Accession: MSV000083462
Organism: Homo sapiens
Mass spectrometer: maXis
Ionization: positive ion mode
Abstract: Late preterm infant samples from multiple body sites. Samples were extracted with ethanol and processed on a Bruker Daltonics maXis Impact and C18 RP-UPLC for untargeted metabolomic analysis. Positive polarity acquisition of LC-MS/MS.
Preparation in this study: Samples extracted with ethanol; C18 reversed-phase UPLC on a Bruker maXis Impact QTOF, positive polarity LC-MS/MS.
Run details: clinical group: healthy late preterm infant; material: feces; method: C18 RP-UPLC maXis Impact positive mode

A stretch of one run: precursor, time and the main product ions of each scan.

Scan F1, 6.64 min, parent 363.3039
71.083 17
85.100 13
89.057 69
105.031 33
133.083 43
151.094 11
163.071 19
195.118 13
320.289 100
321.293 15

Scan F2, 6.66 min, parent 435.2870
89.058 17
111.041 15
145.119 13
155.067 100
156.070 10
157.083 18
163.130 17
173.078 14
217.103 8
317.191 10

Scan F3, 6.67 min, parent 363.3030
85.099 10
89.058 59
105.031 7
106.035 6
109.100 6
133.082 39
151.095 8
164.075 6
195.125 7
320.289 100

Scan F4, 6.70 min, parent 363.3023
89.057 17
105.030 100
106.033 26
133.082 6
163.072 73
164.075 43
178.998 7
197.009 16
215.018 16
320.286 14

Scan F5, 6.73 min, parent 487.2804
85.098 15
89.057 76
124.986 10
133.082 100
151.092 13
169.190 11
177.108 27
195.116 9
239.142 47
407.327 25

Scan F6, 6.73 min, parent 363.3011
95.047 4
105.030 100
106.033 16
160.986 4
163.071 49
164.075 23
178.998 11
197.007 17
215.017 25
243.092 5

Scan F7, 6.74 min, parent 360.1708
105.030 90
106.034 6
163.071 100
164.075 7
178.997 4
197.007 6
215.017 10

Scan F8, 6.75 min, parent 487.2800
85.098 13
89.057 93
124.986 12
133.082 100
151.092 11
169.191 12
177.107 26
195.117 10
239.142 42
407.325 26

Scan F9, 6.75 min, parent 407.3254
85.099 12
89.057 64
105.030 62
106.034 25
126.050 21
133.082 37
163.070 100
164.074 43
165.078 21
405.242 12

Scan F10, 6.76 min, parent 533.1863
105.030 88
163.071 100
215.017 13
301.101 27
362.118 68
381.091 14
399.101 51
503.124 73
504.127 22
521.134 28

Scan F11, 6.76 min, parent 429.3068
105.030 5
135.115 1
149.056 4
163.070 5
215.018 2
322.301 7
323.304 26
324.307 5
427.292 5
429.307 100

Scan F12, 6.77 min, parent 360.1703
105.030 100
106.034 6
163.071 99
164.074 8
178.997 3
197.007 8
215.017 12

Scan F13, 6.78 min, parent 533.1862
105.030 88
133.082 18
149.055 14
163.071 100
301.101 32
362.118 79
399.100 50
503.123 88
504.126 30
521.133 24

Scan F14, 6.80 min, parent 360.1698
105.030 96
106.033 7
163.071 100
164.074 9
178.996 3
197.007 7
215.016 10

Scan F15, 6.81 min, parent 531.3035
105.030 84
133.082 18
163.070 100
301.101 34
362.117 88
381.090 14
399.099 57
503.123 93
504.126 25
521.132 41

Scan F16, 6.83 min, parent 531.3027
89.056 16
105.030 93
133.082 19
163.070 100
301.101 32
362.117 79
399.099 53
503.122 84
504.126 23
521.133 35

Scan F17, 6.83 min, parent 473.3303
86.094 2
105.030 3
105.065 1
111.113 1
132.097 3
151.071 1
163.069 3
304.161 1
471.314 11
473.330 100

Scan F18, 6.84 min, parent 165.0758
77.036 23
95.046 31
96.049 4
105.031 100
106.034 14

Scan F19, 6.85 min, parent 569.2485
89.057 5
133.082 8
251.072 8
277.088 6
445.269 13
489.294 50
490.299 14
567.297 6
567.329 6
569.248 100

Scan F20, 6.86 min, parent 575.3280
85.098 15
89.056 66
121.060 16
124.077 11
133.082 100
177.107 47
247.199 11
327.192 10
365.125 21
495.375 12

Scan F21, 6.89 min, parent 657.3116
89.059 4
133.085 6
277.093 4
561.392 35
562.395 10
577.356 20
578.361 7
654.046 4
654.378 7
657.312 100

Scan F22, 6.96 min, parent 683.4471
89.062 56
121.068 35
133.090 100
177.118 43
247.213 57
291.241 37
605.442 56
680.423 84
680.924 61
681.426 33

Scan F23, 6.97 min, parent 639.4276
89.062 54
121.068 42
133.090 99
177.118 42
247.213 53
291.241 39
561.415 56
636.394 100
636.895 68
637.398 34

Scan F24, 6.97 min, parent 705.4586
89.062 56
121.068 32
133.090 100
177.118 52
247.213 57
291.241 43
702.371 25
702.434 80
702.938 60
703.440 30

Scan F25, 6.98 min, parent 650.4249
89.062 69
121.068 30
133.090 100
144.082 29
177.118 45
247.214 74
291.240 53
407.217 39
451.244 37
495.272 24

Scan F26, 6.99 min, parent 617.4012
89.062 38
121.068 35
133.090 69
177.117 31
247.213 44
291.240 26
540.022 19
614.380 100
614.882 70
615.382 35

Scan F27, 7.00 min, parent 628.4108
89.062 74
121.068 35
133.090 100
165.096 23
177.117 46
247.212 73
291.241 57
407.216 36
451.242 37
495.271 31

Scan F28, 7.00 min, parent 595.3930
89.062 36
121.068 33
133.090 58
144.081 14
177.117 29
247.214 39
291.240 22
592.366 100
592.868 69
593.370 32

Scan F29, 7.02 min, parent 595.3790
89.062 6
121.068 6
133.090 10
177.118 5
247.213 6
291.240 3
592.365 16
592.867 11
593.370 6
595.375 100

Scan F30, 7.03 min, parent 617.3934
89.062 7
121.068 5
133.090 10
247.213 6
319.233 10
540.021 5
614.379 16
614.882 11
615.379 6
617.388 100

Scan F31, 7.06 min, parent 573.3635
89.063 7
121.068 6
133.090 11
177.117 5
247.212 5
451.245 4
570.352 18
570.852 11
571.356 6
573.361 100

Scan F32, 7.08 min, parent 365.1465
105.036 7
109.105 4
119.090 4
123.122 4
243.106 9
322.318 25
353.213 6
354.214 4
365.147 100

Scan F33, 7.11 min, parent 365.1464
89.064 4
105.037 4
121.108 3
207.068 3
243.107 6
251.093 3
322.319 100
323.324 14
340.236 4
365.146 82

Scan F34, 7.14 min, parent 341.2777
105.036 100
106.039 5
135.120 2
163.081 96
164.084 6
240.240 2
296.306 9
339.241 3
341.277 32

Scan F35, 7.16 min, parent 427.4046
324.338 100
325.341 21
326.344 2

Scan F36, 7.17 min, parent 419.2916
105.037 5
142.065 1
163.081 9
164.085 1
289.211 2
293.147 3
301.151 3
315.233 2
371.227 1
419.292 100

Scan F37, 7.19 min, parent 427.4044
324.338 100
325.342 20
326.344 3

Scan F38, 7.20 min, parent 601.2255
89.062 3
133.090 4
177.119 2
233.087 16
381.107 19
382.110 4
479.184 10
480.187 3
599.379 2
601.225 100

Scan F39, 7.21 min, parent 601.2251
89.062 3
133.091 5
233.086 17
234.090 2
365.147 2
381.108 18
382.111 4
479.183 12
480.187 3
601.224 100

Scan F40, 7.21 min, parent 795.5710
89.061 1
133.089 1
177.119 1
793.555 1
795.571 100

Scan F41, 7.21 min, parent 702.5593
85.104 11
89.063 48
117.094 10
133.090 100
177.117 54
221.145 16
365.149 12
685.533 24
686.538 12
702.561 46

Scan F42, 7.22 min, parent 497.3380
89.063 8
133.090 16
177.118 5
251.087 3
333.202 3
395.188 2
494.328 23
494.831 20
495.332 10
497.337 100

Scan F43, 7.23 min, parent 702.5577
85.103 10
89.062 53
117.095 10
133.090 100
177.118 48
221.145 13
365.150 10
685.531 30
686.537 11
702.558 43

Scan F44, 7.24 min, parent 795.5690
133.090 1
792.619 1
793.556 1
795.570 100

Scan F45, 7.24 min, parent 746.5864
89.062 36
127.152 8
133.090 100
177.118 49
221.145 16
315.301 9
547.349 9
729.557 21
730.564 9
746.586 55

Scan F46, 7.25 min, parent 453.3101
89.062 13
133.090 18
177.119 9
207.062 7
251.086 5
277.105 6
450.299 59
450.802 33
451.303 15
453.308 100

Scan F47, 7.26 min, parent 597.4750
85.104 15
89.062 62
133.090 100
134.093 11
149.064 15
163.081 9
177.118 43
233.086 19
381.106 17
595.399 55

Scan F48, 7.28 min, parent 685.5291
85.103 13
87.048 7
89.062 54
113.136 7
117.095 9
133.090 100
177.117 43
221.145 8
355.295 6
683.449 11

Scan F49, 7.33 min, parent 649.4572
133.088 1
337.109 14
338.112 2
340.227 1
365.142 1
450.288 1
646.397 1
646.900 1
647.419 2
649.457 100

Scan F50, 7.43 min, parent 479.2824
89.060 8
133.087 11
137.001 44
191.012 17
200.998 8
219.008 100
220.011 8
237.019 10
275.071 7
293.082 9

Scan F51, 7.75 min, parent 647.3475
89.060 2
133.086 3
177.114 2
270.319 5
271.321 1
337.108 9
338.111 1
527.396 2
567.455 1
647.347 100

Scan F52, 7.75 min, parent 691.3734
133.087 1
270.319 4
271.321 1
571.426 1
589.433 1
590.435 1
591.441 1
691.374 100

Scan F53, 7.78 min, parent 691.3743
89.061 2
133.087 4
177.114 2
270.318 4
271.324 1
571.424 2
589.434 1
590.431 1
591.438 1
691.373 100

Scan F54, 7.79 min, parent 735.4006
89.060 1
133.087 1
177.112 1
184.075 1
270.319 1
615.451 1
633.459 1
634.464 2
635.466 2
735.400 100

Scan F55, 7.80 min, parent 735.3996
89.060 1
133.087 2
177.114 1
184.076 2
270.316 1
615.450 1
633.460 1
634.463 2
635.466 2
735.400 100

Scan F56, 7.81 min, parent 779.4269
89.060 1
133.087 2
177.113 1
355.284 1
677.486 2
678.489 3
679.493 3
680.493 1
779.427 100

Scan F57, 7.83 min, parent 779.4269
89.061 1
133.088 2
177.114 1
355.284 1
677.484 2
678.489 4
679.495 4
680.489 1
777.495 1
779.427 100

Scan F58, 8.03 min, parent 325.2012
139.050 25
161.068 53
163.029 31
183.079 33
186.223 100
207.059 29
233.075 35
251.083 45
265.254 26
321.127 44

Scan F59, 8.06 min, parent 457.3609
175.151 6
193.159 5
403.341 5
421.349 47
422.354 15
437.343 17
439.360 19
440.365 5
455.355 100
457.354 82

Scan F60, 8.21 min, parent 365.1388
89.061 6
365.138 100

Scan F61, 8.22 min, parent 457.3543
127.040 23
153.018 20
171.029 15
181.017 6
199.026 72
217.037 10
341.288 5
437.342 7
455.343 6
457.355 100

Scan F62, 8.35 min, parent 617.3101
259.036 10
269.138 22
315.100 28
389.173 10
475.998 8
477.993 13
540.008 35
558.017 10
561.249 10
617.310 100

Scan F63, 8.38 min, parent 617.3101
179.069 9
259.035 13
269.139 20
315.098 29
389.171 15
477.989 11
540.008 29
558.020 12
561.247 12
617.309 100

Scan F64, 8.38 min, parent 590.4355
117.092 2
587.416 100
588.420 46

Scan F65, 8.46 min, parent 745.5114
184.075 2
309.284 2
310.283 3
311.287 1
337.105 2
647.474 1
743.414 1
743.475 2
743.519 2
745.510 100

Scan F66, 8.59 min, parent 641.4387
117.090 4
175.134 2
325.200 7
337.107 4
389.258 3
447.299 2
505.333 2
563.380 2
639.435 2
641.440 100

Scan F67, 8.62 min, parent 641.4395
117.091 5
175.134 2
325.200 6
337.107 5
389.252 2
447.297 2
505.339 2
563.378 3
639.448 2
641.439 100

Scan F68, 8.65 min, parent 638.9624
115.074 18
117.092 27
157.124 18
175.134 16
297.281 18
325.201 100
337.106 67
447.295 23
635.416 15
637.430 29

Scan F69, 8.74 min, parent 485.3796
483.372 4
485.383 100

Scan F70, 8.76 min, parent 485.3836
483.341 3
483.374 3
485.384 100

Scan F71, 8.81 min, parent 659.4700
117.091 100
157.122 29
175.135 69
233.174 34
313.202 23
389.255 67
447.296 64
505.336 59
563.381 55
621.424 32

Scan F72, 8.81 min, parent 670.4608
117.091 3
175.135 2
313.201 2
331.214 2
389.254 3
407.205 2
447.296 2
505.339 3
563.382 2
670.462 100

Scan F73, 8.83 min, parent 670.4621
117.091 4
157.105 1
175.134 2
389.252 2
407.208 5
447.295 3
505.336 2
563.377 1
667.512 2
670.462 100

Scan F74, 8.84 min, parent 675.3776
337.109 8
365.138 14
366.143 2
407.208 4
555.425 2
671.464 2
671.968 5
672.472 2
673.376 9
675.378 100

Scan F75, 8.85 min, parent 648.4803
87.044 5
108.086 4
115.076 3
117.092 6
278.992 5
337.108 100
338.111 15
551.458 3
573.439 24
645.494 3

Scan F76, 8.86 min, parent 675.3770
337.106 6
365.138 13
366.143 1
407.207 5
555.427 2
617.309 1
671.966 3
672.468 1
673.372 10
675.376 100

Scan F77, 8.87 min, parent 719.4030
184.074 1
409.271 1
438.291 1
563.378 1
599.451 1
617.462 1
618.463 1
619.472 1
717.508 1
719.403 100

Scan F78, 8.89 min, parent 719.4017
117.092 1
175.133 1
184.074 1
409.269 1
467.312 1
599.451 1
617.462 1
618.465 1
619.465 1
719.402 100

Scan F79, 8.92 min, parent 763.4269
184.074 26
185.078 2
661.492 1
662.489 2
663.491 2
760.587 2
761.488 1
761.542 1
761.583 1
763.428 100

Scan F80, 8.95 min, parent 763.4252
184.074 37
185.078 2
405.161 1
661.480 1
662.494 1
663.492 2
760.585 2
761.529 1
761.585 2
763.425 100

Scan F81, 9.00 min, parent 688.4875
117.091 100
175.133 78
233.174 43
313.199 34
389.251 66
447.295 61
505.336 64
563.378 46
621.419 43
679.463 36

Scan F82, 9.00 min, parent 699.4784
117.091 4
175.133 3
311.296 8
389.250 2
447.294 3
505.336 3
563.377 2
617.461 15
618.462 5
699.478 100

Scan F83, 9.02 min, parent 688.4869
117.091 100
157.121 27
175.133 79
233.175 34
389.251 63
447.297 72
505.336 62
563.375 48
621.422 37
679.460 37

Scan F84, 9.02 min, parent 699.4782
117.091 5
175.134 2
233.174 2
389.252 4
447.292 3
505.334 3
563.373 2
617.461 11
618.463 4
699.479 100

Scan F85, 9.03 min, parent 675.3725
87.044 3
108.085 6
117.091 7
157.122 3
175.133 5
227.128 3
337.105 16
365.136 31
366.138 4
675.373 100

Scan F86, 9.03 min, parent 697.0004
117.090 41
175.132 28
389.251 30
447.293 23
505.344 29
617.461 100
618.459 24
693.456 73
694.458 68
695.464 32

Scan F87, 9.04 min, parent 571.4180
217.109 2
261.113 1
300.288 1
312.301 2
337.104 4
365.135 2
568.380 1
569.433 3
571.419 100

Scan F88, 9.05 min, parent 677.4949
87.045 6
108.085 7
115.075 5
117.091 8
175.133 7
337.105 40
338.109 8
365.137 84
366.140 15
675.373 100

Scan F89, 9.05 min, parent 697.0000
117.091 44
175.134 24
389.251 31
447.293 32
505.341 34
563.376 29
617.460 100
618.462 38
693.453 63
694.461 51

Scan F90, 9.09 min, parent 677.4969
87.043 4
108.086 5
115.075 5
117.091 8
337.104 45
338.111 7
365.136 100
366.140 20
675.373 62
675.450 4

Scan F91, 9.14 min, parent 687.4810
115.075 55
387.237 15
445.277 11
503.324 9
561.363 9
661.464 9
684.453 91
684.957 100
685.461 51
685.958 16

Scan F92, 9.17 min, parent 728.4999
117.091 6
447.293 4
621.424 3
724.969 8
725.498 25
725.834 31
726.167 21
726.500 10
726.839 4
728.499 100

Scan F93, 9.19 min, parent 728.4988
117.090 5
175.133 3
389.251 4
447.293 4
724.963 4
725.497 14
725.833 18
726.169 12
726.501 7
728.499 100

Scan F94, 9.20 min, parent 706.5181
87.044 32
99.080 26
108.086 37
115.075 28
117.091 58
157.123 27
175.133 49
233.176 25
365.136 100
366.140 23

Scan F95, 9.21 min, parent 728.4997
117.091 4
389.252 3
447.292 4
505.334 3
563.374 3
725.497 10
725.834 11
726.169 9
726.502 5
728.500 100

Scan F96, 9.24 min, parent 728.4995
117.090 4
389.251 3
447.293 4
505.335 4
563.375 4
725.498 11
725.830 12
726.167 8
726.504 5
728.499 100

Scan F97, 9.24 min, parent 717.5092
115.075 44
117.091 100
175.133 61
233.175 47
389.252 71
447.293 89
505.334 57
563.377 43
621.420 46
679.461 43

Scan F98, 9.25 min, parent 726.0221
117.091 96
175.133 82
313.199 41
389.252 69
447.293 100
505.335 74
563.379 61
621.418 55
679.460 51
723.392 67

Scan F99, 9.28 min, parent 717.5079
115.076 100
117.091 96
157.123 47
175.134 70
389.252 71
445.279 40
447.291 91
505.334 62
563.376 61
621.417 61

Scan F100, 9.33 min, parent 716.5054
115.076 38
117.090 30
175.134 20
389.251 21
438.291 17
447.297 25
467.307 17
713.476 100
713.977 78
714.480 48
